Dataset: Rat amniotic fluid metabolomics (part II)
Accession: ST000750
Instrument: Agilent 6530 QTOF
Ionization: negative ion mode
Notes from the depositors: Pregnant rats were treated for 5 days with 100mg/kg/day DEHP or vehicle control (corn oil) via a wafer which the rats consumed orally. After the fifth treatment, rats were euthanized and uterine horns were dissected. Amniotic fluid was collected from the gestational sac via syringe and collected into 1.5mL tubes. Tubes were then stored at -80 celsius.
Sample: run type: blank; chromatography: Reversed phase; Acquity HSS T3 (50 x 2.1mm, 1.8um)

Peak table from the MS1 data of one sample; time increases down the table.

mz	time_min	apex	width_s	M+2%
299.259	22.68	8.7e3	3	-
427.160	22.68	6.6e3	3	-
714.398	22.68	6.1e3	2	28
969.641	22.68	5.1e3	2	-
476.188	22.68	3.9e3	3	-
894.585	22.68	3.2e3	2	-
735.420	22.68	3.1e3	4	-
962.700	22.68	1.9e3	6	-
942.674	22.68	1.8e3	5	-
638.503	22.68	1.7e3	3	-
707.399	22.68	1.4e3	5	-
361.192	22.69	9.1e3	3	-
461.327	22.69	8.4e3	27	-
422.134	22.69	8.1e3	3	-
401.291	22.69	7.4e3	3	-
943.640	22.69	6.6e3	2	100
711.418	22.69	5.1e3	5	-
870.582	22.69	4.6e3	3	-
385.193	22.69	3.4e3	3	-
682.390	22.69	3.3e3	3	-
968.654	22.69	3.0e3	3	-
925.659	22.69	2.9e3	2	-
685.402	22.69	2.5e3	3	-
966.679	22.69	2.5e3	3	-
988.714	22.69	2.3e3	5	-
425.351	22.69	2.2e3	2	-
697.435	22.69	1.8e3	5	-
651.524	22.69	1.7e3	3	-
633.465	22.69	1.7e3	4	-
437.339	22.70	9.5e3	3	-
533.384	22.70	9.0e3	4	-
424.153	22.70	8.3e3	4	13
495.394	22.70	8.3e3	3	-
407.317	22.70	7.6e3	3	-
919.633	22.70	7.6e3	2	-
405.300	22.70	6.4e3	4	-
477.354	22.70	6.4e3	3	-
487.342	22.70	6.3e3	7	-
921.636	22.70	5.1e3	3	-
475.342	22.70	5.1e3	4	-
466.166	22.70	5.1e3	4	-
380.267	22.70	4.1e3	5	-
901.658	22.70	3.9e3	3	-
565.435	22.70	3.6e3	4	-
700.397	22.70	3.6e3	3	35
542.292	22.70	2.6e3	6	-
436.315	22.70	2.1e3	2	-
603.424	22.70	1.9e3	3	-
473.328	22.70	1.9e3	5	-
179.056	22.70	1.9e3	5	-
664.407	22.70	1.8e3	3	-
499.333	22.70	1.7e3	7	-
377.445	22.70	1.7e3	8	-
457.320	22.70	1.6e3	4	-
549.383	22.70	1.6e3	3	-
895.633	22.71	1.1e4	3	65
877.660	22.71	1.1e4	3	23
686.422	22.71	1.0e4	4	-
440.079	22.71	1.0e4	3	-
452.185	22.71	1.0e4	4	10
442.072	22.71	1.0e4	3	-
658.391	22.71	9.1e3	3	21
436.124	22.71	8.6e3	3	73
117.929	22.71	7.9e3	3	-
479.349	22.71	7.2e3	3	-
193.857	22.71	7.1e3	3	-
521.406	22.71	7.0e3	2	-
191.860	22.71	6.6e3	3	-
661.401	22.71	5.9e3	4	-
494.391	22.71	5.0e3	6	-
396.141	22.71	4.6e3	3	-
551.398	22.71	4.3e3	4	-
377.164	22.71	4.2e3	4	-
555.417	22.71	4.0e3	3	-
506.338	22.71	3.4e3	3	-
444.069	22.71	3.3e3	3	-
114.934	22.71	3.3e3	3	-
505.359	22.71	3.1e3	5	-
110.976	22.71	2.8e3	4	-
736.384	22.71	2.7e3	3	82
514.411	22.71	2.6e3	5	-
215.033	22.71	2.5e3	3	-
195.852	22.71	2.5e3	2	-
353.201	22.71	2.4e3	3	-
456.142	22.71	2.4e3	4	-
587.427	22.71	2.2e3	4	-
541.391	22.71	2.1e3	5	-
501.332	22.71	2.1e3	5	-
410.191	22.71	2.1e3	6	-
442.344	22.71	2.0e3	4	-
447.333	22.71	2.0e3	3	-
703.495	22.71	1.9e3	3	-
197.809	22.71	1.9e3	2	-
623.451	22.71	1.9e3	2	-
529.354	22.71	1.8e3	3	-
525.393	22.71	1.8e3	3	-
579.420	22.71	1.8e3	4	-
641.416	22.71	1.6e3	3	-
434.169	22.71	1.6e3	4	-
378.162	22.71	1.6e3	5	-
546.422	22.71	1.5e3	6	-
554.407	22.71	1.5e3	4	-
297.154	22.71	1.4e3	4	-
594.378	22.72	8.4e3	4	-
415.208	22.72	6.6e3	4	-
414.128	22.72	4.6e3	3	-
153.868	22.72	4.6e3	4	-
551.403	22.72	3.8e3	6	-
883.677	22.72	3.5e3	3	-
455.327	22.72	3.2e3	5	-
595.487	22.72	3.2e3	7	-
494.108	22.72	3.2e3	4	-
663.394	22.72	2.7e3	4	-
750.392	22.72	2.6e3	3	-
662.396	22.72	2.5e3	3	-
502.173	22.72	2.4e3	4	-
490.156	22.72	2.1e3	2	-
416.125	22.72	2.1e3	3	-
732.426	22.72	1.9e3	3	77
752.395	22.72	1.7e3	2	-
506.141	22.72	1.6e3	3	-
163.897	22.72	1.5e3	9	-
951.662	22.72	1.4e3	4	-
433.174	22.72	4.0e3	4	-
694.428	22.72	3.9e3	4	31
651.376	22.72	3.1e3	4	-
155.865	22.72	2.6e3	3	-
488.158	22.72	2.4e3	3	-
708.445	22.72	2.3e3	3	-
653.372	22.72	2.2e3	4	-
717.429	22.72	1.6e3	3	-
375.224	22.72	1.4e3	4	-
409.189	22.73	9.5e3	5	-
408.162	22.73	4.0e3	6	-
409.103	22.73	2.4e3	3	-
709.433	22.73	1.6e3	2	-
477.181	22.74	3.0e3	8	-
505.351	22.74	1.8e3	4	-
419.139	22.74	1.8e3	5	-
483.012	22.74	1.4e3	2	-
399.328	22.75	5.6e3	3	-
367.159	22.75	2.9e3	2	-
335.222	22.75	2.5e3	3	-
417.138	22.75	2.3e3	3	-
305.244	22.75	2.2e3	2	-
386.135	22.75	1.5e3	2	-
599.507	22.76	1.9e3	3	-
552.370	22.77	5.6e3	3	-
429.174	22.77	3.6e3	2	-
661.517	22.77	2.6e3	3	-
448.153	22.77	2.3e3	7	-
397.235	22.78	5.3e3	2	-
398.235	22.78	2.8e3	3	-
459.210	22.78	2.3e3	3	-
689.378	22.78	1.8e3	5	-
693.414	22.78	1.4e3	7	-
639.359	22.79	1.1e4	8	19
589.447	22.79	8.3e3	3	-
691.384	22.79	2.2e3	4	-
619.341	22.79	1.7e3	4	-
582.378	22.80	3.4e3	3	-
450.166	22.81	5.8e3	5	-
545.259	22.81	5.0e3	5	-
431.192	22.81	3.7e3	6	-
529.286	22.81	3.1e3	6	-
564.240	22.81	2.8e3	6	-
635.346	22.81	1.9e3	4	-
656.325	22.81	1.8e3	3	-
548.283	22.81	1.5e3	12	-
553.407	22.82	6.1e3	7	-
620.344	22.82	3.7e3	5	-
528.256	22.82	3.6e3	4	-
413.326	22.82	3.3e3	3	-
501.339	22.82	3.2e3	4	-
457.316	22.82	2.4e3	6	-
405.309	22.82	2.4e3	3	-
626.309	22.82	2.2e3	3	-
571.433	22.82	1.9e3	5	-
714.381	22.82	1.9e3	4	-
579.428	22.82	1.9e3	6	-
572.275	22.82	1.8e3	5	-
362.282	22.82	1.7e3	2	-
658.331	22.82	1.6e3	5	-
382.179	22.82	1.5e3	3	-
497.389	22.82	9.8e3	3	-
428.187	22.82	9.7e3	3	18
409.331	22.82	8.8e3	5	-
437.331	22.82	8.7e3	4	-
479.372	22.82	8.5e3	3	-
805.659	22.82	8.2e3	3	19
412.125	22.82	8.0e3	3	67
416.078	22.82	7.5e3	3	-
397.331	22.82	7.5e3	3	-
583.464	22.82	6.5e3	3	-
475.354	22.82	6.2e3	3	-
343.224	22.82	6.1e3	3	-
373.237	22.82	5.8e3	3	-
637.517	22.82	5.1e3	2	-
651.533	22.82	4.9e3	3	-
118.927	22.82	4.8e3	4	-
384.162	22.82	4.8e3	5	-
823.630	22.82	4.8e3	3	47
873.645	22.82	4.5e3	3	-
114.934	22.82	4.3e3	3	-
353.177	22.82	4.2e3	3	-
441.368	22.82	4.1e3	5	-
531.371	22.82	4.0e3	11	-
442.166	22.82	4.0e3	3	-
215.033	22.82	3.9e3	3	-
372.141	22.82	3.8e3	3	-
622.359	22.82	3.7e3	6	-
663.415	22.82	3.6e3	5	-
581.441	22.82	3.3e3	5	-
371.236	22.82	3.3e3	5	-
390.127	22.82	3.2e3	4	-
645.431	22.82	3.0e3	3	-
432.135	22.82	2.9e3	4	-
405.173	22.82	2.9e3	2	-
353.269	22.82	2.8e3	2	-
851.599	22.82	2.8e3	4	-
530.278	22.82	2.8e3	9	-
543.398	22.82	2.6e3	6	-
670.425	22.82	2.5e3	3	-
110.976	22.82	2.4e3	4	-
363.211	22.82	2.4e3	3	-
427.370	22.82	2.2e3	2	-
195.853	22.82	2.2e3	3	-
283.263	22.82	2.1e3	7	-
408.321	22.82	2.0e3	2	-
597.495	22.82	1.9e3	4	-
462.335	22.82	1.8e3	4	-
688.432	22.82	1.7e3	3	-
478.360	22.82	1.7e3	4	-
508.373	22.82	1.5e3	4	-
515.371	22.83	1.1e4	5	-
400.156	22.83	1.0e4	4	-
638.418	22.83	9.8e3	3	-
117.929	22.83	9.4e3	3	-
596.432	22.83	7.8e3	3	-
610.394	22.83	7.8e3	3	-
563.430	22.83	7.7e3	4	-
191.860	22.83	6.9e3	3	-
418.072	22.83	6.8e3	3	35
193.857	22.83	6.8e3	3	-
495.398	22.83	6.5e3	4	-
499.379	22.83	4.0e3	3	-
424.148	22.83	3.9e3	3	-
418.154	22.83	3.7e3	3	50
605.443	22.83	3.7e3	7	-
555.401	22.83	3.2e3	2	-
625.467	22.83	2.6e3	4	-
269.246	22.83	2.4e3	2	-
99.927	22.83	2.4e3	12	-
726.390	22.83	2.3e3	5	102
739.517	22.83	2.1e3	4	-
669.431	22.83	2.1e3	3	-
371.157	22.83	1.9e3	3	-
634.364	22.83	1.8e3	4	-
629.420	22.83	1.8e3	4	-
631.449	22.83	1.7e3	4	-
179.056	22.83	1.6e3	2	-
425.352	22.83	1.6e3	3	-
779.548	22.83	1.5e3	3	-
722.443	22.83	1.5e3	5	-
98.939	22.84	8.0e3	11	-
385.190	22.84	7.6e3	5	-
242.176	22.84	4.8e3	4	-
278.153	22.84	3.4e3	2	-
484.323	22.84	2.9e3	4	-
409.169	22.84	2.6e3	4	-
188.904	22.84	1.9e3	4	-
600.304	22.84	1.6e3	3	-
503.349	22.85	7.5e3	3	55
153.869	22.85	4.6e3	7	-
550.298	22.85	3.9e3	5	-
586.272	22.85	3.5e3	4	56
155.866	22.85	3.0e3	7	-
617.322	22.85	2.3e3	3	-
761.557	22.85	1.7e3	3	-
567.298	22.86	6.6e3	3	-
589.280	22.86	2.3e3	6	-
547.286	22.86	2.2e3	5	-
590.282	22.86	1.4e3	3	-
453.179	22.87	2.6e3	6	-
393.136	22.87	1.6e3	4	-
674.386	22.88	2.8e3	6	-
673.387	22.88	2.5e3	3	-
464.183	22.88	2.3e3	17	-
694.407	22.88	1.9e3	3	-
102.934	22.89	5.5e3	12	-
503.175	22.89	1.6e3	8	-
128.949	22.90	1.1e4	11	-
413.360	22.90	7.1e3	3	-
587.462	22.90	5.7e3	3	-
439.346	22.90	4.5e3	3	-
407.346	22.90	4.1e3	4	-
496.122	22.90	2.8e3	5	-
929.643	22.90	2.6e3	4	80
443.322	22.90	2.6e3	4	-
710.458	22.90	2.5e3	5	-
911.656	22.90	1.9e3	4	78
588.441	22.90	1.9e3	6	-
612.476	22.90	1.7e3	4	-
401.335	22.90	1.6e3	3	-
653.472	22.91	1.1e4	4	-
117.928	22.91	1.0e4	3	-
901.679	22.91	1.0e4	4	56
590.450	22.91	7.7e3	4	-
191.860	22.91	7.7e3	4	-
355.265	22.91	7.5e3	2	-
533.388	22.91	7.5e3	4	-
417.223	22.91	6.6e3	5	-
379.178	22.91	6.3e3	4	-
341.206	22.91	6.1e3	3	-
547.433	22.91	5.8e3	4	-
398.158	22.91	5.4e3	4	-
543.404	22.91	5.3e3	4	-
889.721	22.91	5.0e3	4	26
468.180	22.91	4.6e3	4	-
507.372	22.91	4.3e3	3	-
487.341	22.91	4.1e3	3	-
114.934	22.91	4.1e3	3	-
704.424	22.91	4.0e3	3	33
419.333	22.91	3.3e3	3	-
321.223	22.91	3.2e3	4	-
655.406	22.91	3.2e3	4	-
644.433	22.91	3.0e3	3	-
583.452	22.91	2.9e3	5	-
397.189	22.91	2.8e3	4	-
110.976	22.91	2.8e3	4	-
380.174	22.91	2.7e3	3	-
457.329	22.91	2.6e3	3	-
397.330	22.91	2.6e3	2	-
195.854	22.91	2.6e3	4	-
617.483	22.91	2.5e3	3	-
657.404	22.91	2.5e3	7	-
926.693	22.91	2.3e3	4	-
957.707	22.91	2.2e3	4	-
431.330	22.91	2.1e3	4	-
645.439	22.91	2.1e3	3	-
631.467	22.91	2.1e3	2	-
536.401	22.91	2.0e3	4	-
666.429	22.91	2.0e3	4	-
550.445	22.91	2.0e3	5	-
353.199	22.91	1.9e3	4	-
579.442	22.91	1.9e3	2	-
601.435	22.91	1.9e3	2	-
785.530	22.91	1.8e3	4	-
721.454	22.91	1.8e3	4	-
686.405	22.91	1.7e3	3	-
293.180	22.91	1.6e3	4	-
459.148	22.91	1.5e3	4	-
217.031	22.91	1.5e3	2	-
767.545	22.91	1.5e3	5	-
787.555	22.91	1.5e3	3	-
805.568	22.91	1.4e3	3	-
442.094	22.92	9.5e3	3	98
426.172	22.92	8.5e3	5	14
523.432	22.92	7.9e3	4	21
193.857	22.92	7.1e3	4	-
951.691	22.92	6.0e3	4	32
444.167	22.92	5.1e3	4	-
715.442	22.92	3.8e3	5	-
470.352	22.92	3.2e3	4	-
458.150	22.92	3.2e3	4	-
655.418	22.92	3.2e3	5	-
446.085	22.92	3.1e3	4	-
667.424	22.92	2.6e3	2	-
462.356	22.92	2.5e3	3	-
684.417	22.92	2.5e3	2	-
643.438	22.92	2.3e3	4	-
380.272	22.92	2.2e3	15	-
407.190	22.92	2.1e3	4	-
748.451	22.92	2.1e3	4	-
417.144	22.92	2.0e3	3	-
418.139	22.92	1.8e3	3	-
431.326	22.92	1.7e3	5	-
407.122	22.92	1.7e3	4	-
396.200	22.92	1.7e3	5	-
460.145	22.92	1.5e3	3	-
436.176	22.92	1.5e3	4	-
750.442	22.92	1.5e3	6	-
527.344	22.92	1.5e3	2	-
603.433	22.92	1.4e3	4	-
132.940	22.92	9.2e3	11	-
145.925	22.92	4.9e3	33	-
416.143	22.92	4.2e3	5	-
435.183	22.92	3.7e3	5	-
502.174	22.92	3.7e3	5	-
752.405	22.92	3.7e3	4	81
485.339	22.92	3.4e3	7	-
411.118	22.92	2.3e3	5	-
711.454	22.92	1.7e3	4	-
421.157	22.92	1.5e3	5	-
115.921	22.93	4.1e3	11	-
409.123	22.93	3.1e3	6	-
442.396	22.93	2.6e3	3	-
639.363	22.93	2.3e3	3	-
445.200	22.93	1.9e3	2	-
508.124	22.93	1.8e3	11	-
